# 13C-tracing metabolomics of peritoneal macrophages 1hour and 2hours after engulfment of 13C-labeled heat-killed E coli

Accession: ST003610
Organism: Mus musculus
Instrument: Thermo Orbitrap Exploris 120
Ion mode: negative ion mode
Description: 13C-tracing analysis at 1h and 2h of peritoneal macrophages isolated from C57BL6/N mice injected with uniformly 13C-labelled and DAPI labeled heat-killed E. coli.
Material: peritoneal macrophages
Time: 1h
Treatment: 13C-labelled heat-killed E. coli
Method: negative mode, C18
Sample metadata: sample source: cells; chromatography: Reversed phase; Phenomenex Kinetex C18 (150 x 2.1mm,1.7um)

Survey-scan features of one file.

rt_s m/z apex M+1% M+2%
114 229.108 1.1e5 - -
115 282.208 5.0e5 17 -
115 138.020 3.5e5 - -
115 601.323 2.4e5 38 -
115 256.192 1.4e5 - -
115 271.155 1.1e5 - -
115 284.108 8.7e4 - -
115 309.153 3.6e5 24 -
115 595.289 3.1e5 36 -
115 307.159 2.5e5 - -
115 177.092 1.8e5 - -
115 68.810 1.2e5 - -
115 643.289 8.4e4 - -
115 149.061 8.3e4 - -
115 162.100 8.3e4 - -
115 129.092 5.6e5 - -
115 329.233 3.9e5 - -
115 258.153 3.9e5 24 -
115 197.808 2.7e5 - -
115 361.082 2.1e5 - -
115 195.811 2.1e5 - -
115 544.268 1.6e5 - -
115 520.268 1.4e5 - -
115 196.134 9.4e4 - -
115 257.819 8.9e4 - -
115 681.335 8.4e4 - -
115 568.268 8.2e4 - -
115 397.078 3.3e5 - -
115 437.071 2.0e5 - -
115 165.837 1.8e5 - -
115 150.002 1.8e5 - -
115 481.257 1.4e5 - -
115 309.170 1.4e5 - -
115 705.426 1.3e5 - -
115 269.046 1.3e5 - -
115 382.131 1.0e5 - -
115 719.214 8.9e4 - -
115 199.170 8.9e4 - -
115 381.136 8.7e4 - -
116 791.334 5.9e5 35 -
